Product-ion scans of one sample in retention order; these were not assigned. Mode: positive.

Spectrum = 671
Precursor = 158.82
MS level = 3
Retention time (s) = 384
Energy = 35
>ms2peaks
[96.8702,1000]
[107.9249,12]
[112.9443,56]
[114.8219,257]
[120.2140,14]
[128.8182,14]
[140.7915,31]

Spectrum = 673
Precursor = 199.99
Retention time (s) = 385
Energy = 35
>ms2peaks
[158.9173,1000]
[182.0016,38]
[188.1560,16]

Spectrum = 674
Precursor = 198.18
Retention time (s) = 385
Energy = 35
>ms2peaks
[82.9604,424]
[93.0082,413]
[96.9939,727]
[107.0517,724]
[111.0499,391]
[114.0852,445]
[121.0619,515]
[128.0345,425]
[156.9991,402]
[180.0051,1000]

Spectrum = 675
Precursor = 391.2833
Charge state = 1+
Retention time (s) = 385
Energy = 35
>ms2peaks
[149.0116,1000]
[150.0043,663]
[167.0505,125]
[262.0119,77]
[279.0370,239]
[280.0258,554]
[288.1384,74]
[351.0024,223]
[362.0935,168]
[375.1986,92]

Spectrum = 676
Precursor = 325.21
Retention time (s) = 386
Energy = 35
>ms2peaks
[144.8441,48]
[163.0472,41]
[253.0543,53]
[258.2196,60]
[259.1764,47]
[269.2632,1000]
[270.9795,153]
[279.0077,28]
[288.8464,579]
[307.0511,79]

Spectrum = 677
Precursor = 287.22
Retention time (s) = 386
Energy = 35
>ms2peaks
[159.0273,167]
[190.0410,143]
[199.0344,249]
[205.1400,117]
[217.0846,160]
[225.1530,434]
[241.0005,625]
[245.7804,109]
[268.9339,1000]
[270.2626,207]

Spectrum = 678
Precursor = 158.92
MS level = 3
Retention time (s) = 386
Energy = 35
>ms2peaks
[96.9115,1000]
[114.9022,133]
[116.9526,16]
[117.9356,88]
[128.6886,27]

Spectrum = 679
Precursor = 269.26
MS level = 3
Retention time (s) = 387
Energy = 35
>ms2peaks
[120.8543,13]
[157.9426,13]
[167.0186,35]
[183.1707,20]
[184.0346,22]
[212.1279,271]
[213.1644,1000]
[253.0970,42]

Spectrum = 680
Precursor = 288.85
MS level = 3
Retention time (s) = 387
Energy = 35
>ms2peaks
[180.9872,878]
[235.3003,1000]
[271.3922,625]

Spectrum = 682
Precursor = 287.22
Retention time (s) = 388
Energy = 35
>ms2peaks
[127.0013,333]
[174.9414,305]
[199.1942,397]
[221.1604,542]
[224.9959,1000]
[226.9692,332]
[241.0239,782]
[246.1916,854]
[251.1616,347]
[269.0618,662]

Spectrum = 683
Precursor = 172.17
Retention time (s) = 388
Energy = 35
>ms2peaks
[88.9368,21]
[98.1118,15]
[111.0221,22]
[130.9449,1000]
[148.1799,40]
[148.9214,13]
[151.9286,68]
[153.9354,118]

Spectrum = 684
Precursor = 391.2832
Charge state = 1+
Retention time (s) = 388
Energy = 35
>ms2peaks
[149.0584,1000]
[150.1159,346]
[166.8750,462]
[167.9650,251]
[193.0385,200]
[261.8309,286]
[279.2834,980]
[348.8653,159]
[351.3227,142]
[375.1866,261]

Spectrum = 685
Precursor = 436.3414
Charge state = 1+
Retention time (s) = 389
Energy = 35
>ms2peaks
[149.0247,18]
[347.1943,14]
[348.2503,32]
[386.7697,20]
[389.3653,18]
[391.1735,1000]
[395.1027,40]
[399.8928,27]
[417.8433,16]
[419.1170,22]

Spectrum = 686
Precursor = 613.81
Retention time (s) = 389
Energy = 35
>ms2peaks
[440.7699,1000]
[553.9090,555]

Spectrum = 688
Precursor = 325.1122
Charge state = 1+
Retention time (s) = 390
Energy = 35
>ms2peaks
[162.7998,44]
[216.9090,25]
[252.9719,41]
[258.8430,77]
[268.1697,1000]
[269.1891,918]
[271.1539,110]
[288.1475,46]
[288.8019,541]
[307.1696,97]

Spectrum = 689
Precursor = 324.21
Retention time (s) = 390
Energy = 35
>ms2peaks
[212.1809,26]
[268.1552,1000]

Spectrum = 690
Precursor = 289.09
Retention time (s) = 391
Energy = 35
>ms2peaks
[126.8477,611]
[199.0206,198]
[207.0562,490]
[223.0992,246]
[226.8422,170]
[229.0660,346]
[243.1577,291]
[245.2089,177]
[252.9985,675]
[271.0673,1000]

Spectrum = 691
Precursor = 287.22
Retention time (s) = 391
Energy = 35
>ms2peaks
[149.0173,190]
[174.9476,195]
[186.8526,200]
[222.8689,182]
[225.1023,203]
[227.0612,205]
[241.2692,358]
[245.9131,528]
[259.2638,154]
[269.2004,1000]

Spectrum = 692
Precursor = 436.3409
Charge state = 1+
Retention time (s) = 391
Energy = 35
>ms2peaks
[148.9454,26]
[278.8935,36]
[299.0431,17]
[391.2486,1000]
[393.0812,128]
[395.0141,30]
[405.1081,31]
[418.9409,27]
[433.0744,41]

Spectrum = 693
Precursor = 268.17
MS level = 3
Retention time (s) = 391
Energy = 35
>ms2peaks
[183.2845,16]
[184.1140,24]
[212.1186,1000]
[213.1869,33]
[252.0647,56]
[253.2332,11]

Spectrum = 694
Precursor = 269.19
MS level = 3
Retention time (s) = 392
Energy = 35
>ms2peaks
[167.3122,18]
[212.1450,125]
[213.0754,1000]
[253.1488,46]

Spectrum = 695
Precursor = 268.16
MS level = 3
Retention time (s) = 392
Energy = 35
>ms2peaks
[183.8175,13]
[212.0324,1000]
[252.2417,55]

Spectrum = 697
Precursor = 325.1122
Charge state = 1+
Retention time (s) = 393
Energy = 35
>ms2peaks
[127.0109,26]
[162.8051,80]
[247.1001,24]
[253.0587,67]
[268.1657,890]
[269.1548,1000]
[270.9850,188]
[279.0778,29]
[288.8722,464]
[307.0755,83]

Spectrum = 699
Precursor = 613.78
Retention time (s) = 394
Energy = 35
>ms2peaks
[378.3521,380]
[523.0762,343]
[545.0964,1000]
[569.5157,396]
[583.8514,445]

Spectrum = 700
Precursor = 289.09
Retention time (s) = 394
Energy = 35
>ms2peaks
[127.0072,689]
[162.8726,93]
[177.0333,80]
[211.0293,95]
[231.0028,77]
[240.9539,72]
[243.0809,250]
[252.9655,262]
[261.0256,82]
[271.1082,1000]

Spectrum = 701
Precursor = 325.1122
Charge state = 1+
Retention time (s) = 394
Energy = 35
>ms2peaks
[215.0978,72]
[228.9585,27]
[233.0709,20]
[268.2408,156]
[269.2205,1000]
[270.2587,172]
[271.2810,29]
[272.1003,79]
[289.9758,139]
[308.1554,44]

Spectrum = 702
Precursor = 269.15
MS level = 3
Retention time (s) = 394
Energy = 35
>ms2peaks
[121.0146,13]
[212.0499,182]
[213.1278,1000]
[251.8279,24]
[253.2169,100]

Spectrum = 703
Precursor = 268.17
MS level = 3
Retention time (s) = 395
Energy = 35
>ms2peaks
[212.1637,1000]
[213.0947,11]
[252.1901,58]

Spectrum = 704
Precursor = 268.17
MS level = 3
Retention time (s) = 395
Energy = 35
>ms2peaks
[184.0907,14]
[212.0903,1000]
[252.2022,40]

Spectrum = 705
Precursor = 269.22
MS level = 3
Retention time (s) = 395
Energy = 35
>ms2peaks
[184.2158,34]
[197.2577,15]
[212.1707,439]
[213.1266,1000]
[214.0769,65]
[240.2934,33]
[253.1972,182]
[254.1096,21]

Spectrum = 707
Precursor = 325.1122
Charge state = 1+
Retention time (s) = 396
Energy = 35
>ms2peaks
[144.8729,30]
[162.7985,43]
[240.8322,25]
[247.0441,27]
[253.1339,50]
[268.1521,1000]
[269.1945,883]
[271.0459,111]
[288.9979,349]
[306.9536,65]

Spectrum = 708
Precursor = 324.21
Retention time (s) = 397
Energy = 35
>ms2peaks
[211.9688,23]
[268.1529,1000]

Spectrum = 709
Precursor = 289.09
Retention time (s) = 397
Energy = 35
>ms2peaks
[126.9408,1000]
[171.0039,206]
[186.9548,198]
[199.0017,187]
[207.2091,137]
[240.9872,140]
[243.0258,148]
[247.8441,239]
[253.1550,168]
[270.9409,973]

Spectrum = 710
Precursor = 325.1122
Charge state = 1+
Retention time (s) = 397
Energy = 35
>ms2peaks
[213.1046,25]
[215.1584,78]
[233.2576,32]
[257.9658,25]
[268.1189,270]
[269.1909,1000]
[271.9091,51]
[285.0901,42]
[289.9395,203]
[308.1775,28]

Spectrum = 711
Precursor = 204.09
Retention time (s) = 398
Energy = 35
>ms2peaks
[95.8720,123]
[113.8902,448]
[125.9520,164]
[138.0095,242]
[143.9292,108]
[145.0437,74]
[155.9989,189]
[162.9283,432]
[167.9526,1000]
[186.1384,363]

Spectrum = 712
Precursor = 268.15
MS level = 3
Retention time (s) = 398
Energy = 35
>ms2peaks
[149.0537,16]
[166.1335,18]
[212.1293,1000]
[213.1581,56]
[251.8578,48]
[252.4847,13]

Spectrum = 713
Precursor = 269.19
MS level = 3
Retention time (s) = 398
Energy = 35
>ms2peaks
[211.9602,151]
[213.0842,1000]

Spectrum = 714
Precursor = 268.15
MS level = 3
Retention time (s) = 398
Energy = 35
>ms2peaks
[212.0791,1000]
[252.2471,63]

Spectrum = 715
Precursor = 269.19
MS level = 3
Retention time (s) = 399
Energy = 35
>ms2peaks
[120.9249,37]
[156.1282,35]
[184.9966,24]
[212.2535,505]
[213.1793,1000]
[214.0300,19]
[252.9785,82]

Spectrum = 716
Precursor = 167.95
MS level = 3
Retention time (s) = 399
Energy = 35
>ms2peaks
[99.0397,263]
[110.1642,171]
[126.2128,544]
[126.9945,393]
[150.0358,1000]

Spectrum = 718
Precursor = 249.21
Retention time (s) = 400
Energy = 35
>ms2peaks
[100.9828,46]
[173.0824,1000]
[174.9495,122]
[188.9756,38]
[191.1034,24]
[193.0892,65]
[202.9947,55]
[204.9619,27]
[208.0306,36]
[231.0267,150]

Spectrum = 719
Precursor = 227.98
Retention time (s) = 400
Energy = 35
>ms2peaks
[168.1341,35]
[187.0014,1000]
[205.0100,32]

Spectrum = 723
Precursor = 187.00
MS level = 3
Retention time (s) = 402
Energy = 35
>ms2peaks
[96.8589,49]
[114.8118,413]
[116.8016,17]
[124.8794,229]
[133.3407,24]
[141.9127,14]
[142.9251,318]
[145.8399,1000]
[163.7490,26]

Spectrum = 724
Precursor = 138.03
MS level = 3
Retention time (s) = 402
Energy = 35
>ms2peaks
[69.0727,37]
[109.2884,120]
[109.9951,1000]
[111.1009,60]

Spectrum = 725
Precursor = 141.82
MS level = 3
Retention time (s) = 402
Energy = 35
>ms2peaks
[97.9009,1000]
[113.8812,70]
[115.7254,19]

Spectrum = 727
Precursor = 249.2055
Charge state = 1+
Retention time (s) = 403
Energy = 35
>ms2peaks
[100.9700,41]
[114.8627,235]
[116.9123,83]
[172.8856,1000]
[174.9247,58]
[193.0677,16]
[203.1075,28]
[205.0814,17]
[221.0970,15]
[230.9028,124]

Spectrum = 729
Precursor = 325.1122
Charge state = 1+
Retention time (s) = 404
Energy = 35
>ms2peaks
[199.8972,34]
[250.9875,33]
[253.9449,44]
[268.1772,155]
[269.2922,1000]
[270.2349,338]
[284.1092,30]
[284.8734,57]
[289.8176,488]
[309.2282,30]

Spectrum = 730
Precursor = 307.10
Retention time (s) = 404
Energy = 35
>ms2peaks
[144.9242,289]
[182.9626,140]
[229.1770,71]
[242.8969,151]
[247.1525,71]
[260.8065,125]
[266.0752,85]
[271.0469,197]
[289.0503,1000]
[289.9680,76]

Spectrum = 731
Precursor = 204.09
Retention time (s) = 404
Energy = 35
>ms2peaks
[95.8650,167]
[113.9830,590]
[125.9654,242]
[137.9845,195]
[143.9091,130]
[144.9143,82]
[155.9793,220]
[163.0551,224]
[167.9102,1000]
[185.9849,498]

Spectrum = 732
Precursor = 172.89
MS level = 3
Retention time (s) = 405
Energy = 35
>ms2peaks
[71.3156,94]
[114.3618,294]
[115.1575,77]
[116.9402,1000]
[148.2566,817]

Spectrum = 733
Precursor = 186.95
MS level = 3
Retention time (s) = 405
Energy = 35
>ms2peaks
[96.9361,187]
[114.9538,219]
[124.9106,358]
[142.8141,180]
[145.7774,1000]
[157.1031,17]
[163.9519,26]
[168.9708,80]

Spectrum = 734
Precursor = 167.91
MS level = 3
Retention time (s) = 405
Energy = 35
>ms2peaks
[98.2160,315]
[107.6579,362]
[110.0727,393]
[126.1228,1000]
[149.9776,171]

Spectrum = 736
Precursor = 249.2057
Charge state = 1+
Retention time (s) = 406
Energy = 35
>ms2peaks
[101.0216,47]
[114.8726,295]
[116.8908,121]
[159.0063,21]
[172.9538,1000]
[174.8938,110]
[192.9971,21]
[203.0845,38]
[204.8686,22]
[230.9648,90]

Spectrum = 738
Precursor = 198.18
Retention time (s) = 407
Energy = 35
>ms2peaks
[82.9430,767]
[94.9778,362]
[96.9787,846]
[114.0501,361]
[120.9211,338]
[125.0822,280]
[138.0486,215]
[156.8159,1000]
[163.0445,232]
[180.0376,875]

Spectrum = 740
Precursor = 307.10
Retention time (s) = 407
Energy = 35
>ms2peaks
[144.9511,351]
[184.7816,92]
[208.1320,119]
[211.0658,363]
[243.0363,311]
[260.9434,406]
[265.9500,117]
[271.1296,714]
[271.9022,146]
[289.0602,1000]

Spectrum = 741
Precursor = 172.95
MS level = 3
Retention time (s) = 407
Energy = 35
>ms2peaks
[114.9649,569]
[116.7207,1000]

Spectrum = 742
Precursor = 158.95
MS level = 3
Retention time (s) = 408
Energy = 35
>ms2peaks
[96.8784,1000]
[107.0149,16]
[114.7061,238]
[116.8329,33]
[117.6073,14]

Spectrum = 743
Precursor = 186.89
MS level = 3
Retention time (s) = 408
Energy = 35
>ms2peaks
[96.8935,196]
[114.8590,244]
[124.8098,374]
[128.8266,19]
[142.8543,281]
[145.8857,1000]
[163.7423,30]

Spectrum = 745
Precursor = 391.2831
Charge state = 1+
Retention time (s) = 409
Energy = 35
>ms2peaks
[149.0381,1000]
[149.9614,320]
[166.8074,171]
[167.8573,83]
[231.9390,51]
[261.7267,77]
[279.0243,424]
[279.8682,350]
[285.3380,106]
[358.1030,157]

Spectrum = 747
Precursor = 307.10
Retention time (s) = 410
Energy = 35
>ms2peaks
[144.9680,516]
[162.9854,105]
[242.7511,78]
[253.1206,147]
[261.1208,470]
[265.2062,120]
[266.1012,108]
[271.1059,408]
[289.1419,1000]
[299.2143,107]

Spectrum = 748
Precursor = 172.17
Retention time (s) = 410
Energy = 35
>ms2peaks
[89.9166,36]
[116.0819,22]
[121.0529,16]
[130.9070,1000]
[137.1170,23]
[141.9854,13]
[143.9917,24]
[150.9033,51]
[153.9381,85]
[160.1768,25]

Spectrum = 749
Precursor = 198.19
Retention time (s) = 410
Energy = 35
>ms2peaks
[68.9983,220]
[80.8858,258]
[82.9529,643]
[96.9531,835]
[99.9877,370]
[107.0546,311]
[120.9496,641]
[135.0106,205]
[163.2028,277]
[180.0559,1000]

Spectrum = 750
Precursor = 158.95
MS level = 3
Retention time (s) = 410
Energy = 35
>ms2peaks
[96.8027,1000]
[112.7884,11]
[114.8565,206]
[128.9578,11]
[140.9486,20]

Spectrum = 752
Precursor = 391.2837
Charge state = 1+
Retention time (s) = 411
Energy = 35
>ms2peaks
[148.9533,1000]
[150.0263,333]
[166.9861,188]
[167.7935,131]
[261.8197,192]
[279.8920,602]
[333.3047,46]
[351.0494,178]
[364.4411,56]
[375.2464,123]

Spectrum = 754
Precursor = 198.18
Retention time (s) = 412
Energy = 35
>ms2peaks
[82.9173,412]
[92.9333,260]
[99.9377,492]
[107.0712,268]
[110.9219,348]
[114.0083,337]
[120.9011,302]
[124.9385,261]
[156.9135,1000]
[180.1211,928]

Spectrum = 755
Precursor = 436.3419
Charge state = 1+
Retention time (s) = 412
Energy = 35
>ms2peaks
[214.8412,22]
[339.2214,33]
[390.9398,1000]
[404.9083,82]

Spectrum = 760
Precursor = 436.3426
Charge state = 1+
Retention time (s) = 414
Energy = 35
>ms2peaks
[164.7140,66]
[260.5036,52]
[292.1633,66]
[390.7135,1000]
[391.4576,800]

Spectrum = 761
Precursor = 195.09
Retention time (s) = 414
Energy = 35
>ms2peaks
[88.9205,60]
[106.8912,15]
[109.9489,25]
[138.0731,1000]
[149.0854,27]
[151.1582,39]
[153.0963,22]
[153.9364,133]
[163.1790,19]
[177.0991,81]

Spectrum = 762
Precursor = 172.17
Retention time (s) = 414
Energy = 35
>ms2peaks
[129.0900,20]
[130.8265,1000]
[152.0925,82]
[154.0079,185]
[154.8583,77]

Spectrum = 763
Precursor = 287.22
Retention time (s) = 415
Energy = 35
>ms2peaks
[163.1810,206]
[176.9583,207]
[199.1343,215]
[213.2481,236]
[224.9696,471]
[227.1599,243]
[242.2478,195]
[245.9775,255]
[269.0578,1000]
[278.0753,302]

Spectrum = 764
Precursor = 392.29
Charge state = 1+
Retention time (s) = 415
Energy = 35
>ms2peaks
[149.0341,1000]
[149.9762,87]
[167.0216,210]
[230.2788,24]
[260.0928,159]
[279.9658,606]
[346.2212,93]
[374.1630,140]

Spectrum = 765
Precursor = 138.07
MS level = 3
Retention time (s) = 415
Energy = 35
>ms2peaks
[83.0602,217]
[96.7858,108]
[109.3462,611]
[109.9579,1000]
[111.0662,176]

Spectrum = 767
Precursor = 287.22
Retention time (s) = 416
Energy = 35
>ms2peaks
[174.9901,382]
[177.0255,456]
[197.0402,340]
[223.0039,728]
[225.0888,1000]
[241.1797,215]
[246.1797,531]
[259.2790,612]
[269.1908,950]
[269.9396,289]

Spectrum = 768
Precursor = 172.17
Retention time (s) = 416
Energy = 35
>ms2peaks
[88.1104,19]
[130.8247,1000]
[154.1971,160]
[155.1358,145]

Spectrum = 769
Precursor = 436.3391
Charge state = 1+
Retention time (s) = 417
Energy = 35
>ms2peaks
[279.1697,94]
[323.9248,24]
[333.1763,17]
[376.1255,39]
[391.0329,1000]
[392.1413,47]
[395.0457,48]
[418.5035,25]
[419.2768,32]
[421.2561,79]

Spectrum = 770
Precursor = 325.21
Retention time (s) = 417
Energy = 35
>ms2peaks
[127.0377,36]
[162.9288,67]
[252.9583,47]
[268.2180,313]
[269.2163,1000]
[271.0234,96]
[288.3547,59]
[289.0368,382]
[290.0164,31]
[307.0807,123]

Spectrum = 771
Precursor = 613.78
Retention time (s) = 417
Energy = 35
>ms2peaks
[332.2727,162]
[442.0436,747]
[529.6864,308]
[550.9306,1000]
[555.9712,468]
[597.9943,891]

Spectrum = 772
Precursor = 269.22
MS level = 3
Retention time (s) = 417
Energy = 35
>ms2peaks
[185.2998,13]
[212.2079,309]
[213.0658,1000]
[252.1636,20]
[253.0685,54]

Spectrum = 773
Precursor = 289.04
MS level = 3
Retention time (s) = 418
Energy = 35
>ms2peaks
[109.2094,275]
[162.9404,293]
[210.9814,134]
[222.7767,1000]
[271.3854,310]

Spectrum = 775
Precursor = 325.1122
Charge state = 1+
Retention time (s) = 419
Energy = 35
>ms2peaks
[212.2493,38]
[213.1244,32]
[229.0271,44]
[246.8405,35]
[258.9218,34]
[268.1722,736]
[269.1973,1000]
[271.0871,110]
[288.8552,758]
[307.1121,59]

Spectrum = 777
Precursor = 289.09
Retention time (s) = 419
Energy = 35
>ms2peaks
[99.1225,74]
[126.9687,1000]
[132.9777,71]
[170.9746,97]
[228.8429,140]
[235.0129,115]
[243.0964,78]
[247.9929,168]
[252.9660,200]
[271.0020,714]

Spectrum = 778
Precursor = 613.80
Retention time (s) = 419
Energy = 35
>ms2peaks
[259.2456,1000]
[506.6005,980]
[573.3365,475]
[576.8491,665]
[578.2578,675]
[589.5766,934]

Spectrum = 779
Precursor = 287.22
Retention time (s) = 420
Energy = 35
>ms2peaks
[159.1851,860]
[186.7986,381]
[207.0958,398]
[220.9370,323]
[227.0193,385]
[229.2296,767]
[241.0857,351]
[251.1912,610]
[257.2903,372]
[268.9833,1000]

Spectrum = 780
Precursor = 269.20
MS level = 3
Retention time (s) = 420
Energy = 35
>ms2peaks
[184.5319,37]
[185.2461,34]
[212.1494,234]
[213.1449,1000]
[253.1064,37]

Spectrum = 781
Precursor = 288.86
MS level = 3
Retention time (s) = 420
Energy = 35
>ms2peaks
[258.9554,1000]

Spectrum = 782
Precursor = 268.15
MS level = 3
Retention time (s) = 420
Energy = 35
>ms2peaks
[212.0774,1000]
[252.1537,70]

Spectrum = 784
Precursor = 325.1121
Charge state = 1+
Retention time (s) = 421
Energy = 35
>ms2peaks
[162.8940,51]
[212.1345,37]
[213.1658,22]
[253.2720,19]
[258.8893,44]
[268.1497,1000]
[269.2557,598]
[271.1138,55]
[288.8719,428]
[307.0303,51]

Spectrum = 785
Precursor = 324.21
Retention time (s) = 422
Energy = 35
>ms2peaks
[212.1212,30]
[268.1537,1000]

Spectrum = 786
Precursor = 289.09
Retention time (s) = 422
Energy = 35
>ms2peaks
[126.9728,387]
[169.1249,112]
[223.1466,123]
[224.9216,144]
[229.0851,42]
[242.9777,61]
[247.9525,114]
[253.1180,200]
[271.1077,1000]
[280.1661,51]

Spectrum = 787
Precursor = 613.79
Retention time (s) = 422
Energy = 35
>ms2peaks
[235.1585,1000]

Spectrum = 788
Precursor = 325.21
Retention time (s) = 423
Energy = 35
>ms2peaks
[144.8539,47]
[224.9839,30]
[253.0503,37]
[258.2717,28]
[258.9618,210]
[269.2391,1000]
[270.9030,103]
[280.1082,35]
[288.9060,272]
[306.9652,163]

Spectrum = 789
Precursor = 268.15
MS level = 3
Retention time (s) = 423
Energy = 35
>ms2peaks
[149.1254,10]
[183.0778,16]
[184.6983,22]
[212.1447,1000]
[252.2333,62]

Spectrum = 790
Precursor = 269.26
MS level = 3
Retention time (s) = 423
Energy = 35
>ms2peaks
[170.2814,15]
[184.1042,12]
[212.0486,307]
[213.0790,1000]
[253.2911,103]

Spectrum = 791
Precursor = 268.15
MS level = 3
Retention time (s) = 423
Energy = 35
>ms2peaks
[212.1456,1000]
[252.2164,48]

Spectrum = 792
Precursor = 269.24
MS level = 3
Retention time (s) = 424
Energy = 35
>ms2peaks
[166.9802,25]
[212.3030,291]
[213.1936,1000]
[225.1687,52]
[253.6298,13]

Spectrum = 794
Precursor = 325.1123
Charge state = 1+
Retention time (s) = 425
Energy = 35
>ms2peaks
[144.9246,60]
[162.9753,84]
[212.9990,42]
[252.8895,62]
[258.7998,99]
[268.1596,814]
[269.1738,1000]
[271.1021,127]
[288.7559,587]
[306.9542,110]

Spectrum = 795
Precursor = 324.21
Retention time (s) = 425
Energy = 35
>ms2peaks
[212.1487,30]
[268.1364,1000]

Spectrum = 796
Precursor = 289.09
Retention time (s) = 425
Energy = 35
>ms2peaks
[126.9722,529]
[145.0414,281]
[200.0936,90]
[214.2146,150]
[224.9683,132]
[243.0205,195]
[248.0629,153]
[253.1208,273]
[266.2842,119]
[271.0769,1000]

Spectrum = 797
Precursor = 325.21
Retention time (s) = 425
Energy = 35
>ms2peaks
[163.0118,60]
[229.0597,30]
[252.9369,58]
[258.1677,28]
[258.9946,85]
[268.1728,274]
[269.2793,1000]
[270.9772,156]
[288.8455,615]
[307.2161,53]

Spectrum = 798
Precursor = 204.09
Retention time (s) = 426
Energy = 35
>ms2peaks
[95.9120,89]
[113.9815,554]
[125.9216,227]
[137.9693,222]
[144.0399,157]
[155.9602,160]
[162.8999,442]
[168.0037,1000]
[180.9701,112]
[185.9475,502]

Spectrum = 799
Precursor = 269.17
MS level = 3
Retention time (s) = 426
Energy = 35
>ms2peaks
[121.1028,10]
[211.9562,282]
[213.1229,1000]
[253.2557,65]

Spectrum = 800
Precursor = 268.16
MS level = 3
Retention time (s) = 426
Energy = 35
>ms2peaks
[119.6655,15]
[128.9977,12]
[156.1627,39]
[166.1933,39]
[211.9971,1000]
[252.1828,22]
[253.3244,11]

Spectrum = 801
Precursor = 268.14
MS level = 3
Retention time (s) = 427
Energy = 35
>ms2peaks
[183.4521,11]
[212.1499,1000]
[252.1593,106]

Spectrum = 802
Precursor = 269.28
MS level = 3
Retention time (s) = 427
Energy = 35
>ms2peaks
[212.0563,406]
[213.0982,1000]
[252.3630,21]
[253.2200,66]

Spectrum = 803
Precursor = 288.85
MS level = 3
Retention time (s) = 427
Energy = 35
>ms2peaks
[109.0515,460]
[241.2031,570]
[252.9983,1000]

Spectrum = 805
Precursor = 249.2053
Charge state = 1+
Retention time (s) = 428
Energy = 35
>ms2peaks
[100.9475,21]
[114.8920,252]
[136.0531,17]
[172.8766,1000]
[174.8400,69]
[193.0186,38]
[203.0438,40]
[207.2514,22]
[220.9284,35]
[231.0662,63]

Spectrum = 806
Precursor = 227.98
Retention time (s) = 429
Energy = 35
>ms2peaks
[182.1579,15]
[186.9499,1000]
[204.0567,17]

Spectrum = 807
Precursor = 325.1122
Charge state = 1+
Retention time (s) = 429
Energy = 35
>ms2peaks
[213.0493,46]
[215.1551,48]
[268.1489,200]
[269.2411,1000]
[270.2510,286]
[272.0145,45]
[284.8674,45]
[289.3444,56]
[289.9722,203]
[308.1763,79]

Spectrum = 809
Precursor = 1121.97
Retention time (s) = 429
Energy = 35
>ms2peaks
[433.9128,43]
[633.9205,66]
[666.2362,93]
[766.3731,68]
[777.9999,135]
[877.9364,262]
[879.1086,57]
[890.1401,371]
[990.0820,1000]
[990.8687,91]

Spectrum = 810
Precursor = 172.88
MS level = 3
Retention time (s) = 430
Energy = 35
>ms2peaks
[93.3515,456]
[115.1341,621]
[116.7498,1000]

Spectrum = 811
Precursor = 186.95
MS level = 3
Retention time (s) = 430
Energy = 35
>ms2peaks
[96.8518,202]
[114.7357,274]
[124.9633,394]
[142.9454,284]
[145.8887,1000]
[159.0279,13]
[169.0265,31]

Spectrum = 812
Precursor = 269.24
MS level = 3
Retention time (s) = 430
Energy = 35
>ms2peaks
[96.6259,139]
[182.1160,113]
[212.0398,195]
[213.1029,1000]

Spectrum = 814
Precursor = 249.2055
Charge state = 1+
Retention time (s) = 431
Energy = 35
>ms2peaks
[116.9045,97]
[132.8993,21]
[171.8895,49]
[172.9923,1000]
[174.8542,56]
[202.9272,30]
[207.9913,22]
[217.9651,28]
[230.8542,107]
[243.7952,20]

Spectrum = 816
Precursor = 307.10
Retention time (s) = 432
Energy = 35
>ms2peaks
[126.8336,107]
[144.9900,312]
[180.9745,118]
[241.1669,109]
[243.1159,201]
[253.0876,140]
[261.0805,421]
[265.9935,111]
[270.8132,430]
[289.0267,1000]

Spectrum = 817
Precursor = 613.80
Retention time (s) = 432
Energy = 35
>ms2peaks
[428.0152,966]
[433.0463,784]
[468.9726,329]
[516.8991,1000]
[542.4174,815]

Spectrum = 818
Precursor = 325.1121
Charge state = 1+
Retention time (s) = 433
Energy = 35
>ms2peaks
[146.9560,35]
[162.9836,60]
[233.2106,62]
[259.7090,37]
[268.1690,250]
[269.2303,1000]
[270.2313,337]
[289.1897,72]
[289.9287,310]
[309.2281,31]

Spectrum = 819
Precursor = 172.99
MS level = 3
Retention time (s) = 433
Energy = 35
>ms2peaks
[58.9645,270]
[115.0169,378]
[116.1671,89]
[116.8845,1000]

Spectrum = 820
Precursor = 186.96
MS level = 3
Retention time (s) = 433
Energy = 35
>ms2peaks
[96.8363,89]
[113.7743,39]
[114.8326,155]
[124.9801,180]
[142.9499,181]
[145.9727,1000]
[163.8085,31]

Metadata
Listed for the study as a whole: food metagenome, blank sample
Instrument: LTQ-FT (Thermo Fisher Scientific)
Sample: food: Honey; organism: food metagenome
Title: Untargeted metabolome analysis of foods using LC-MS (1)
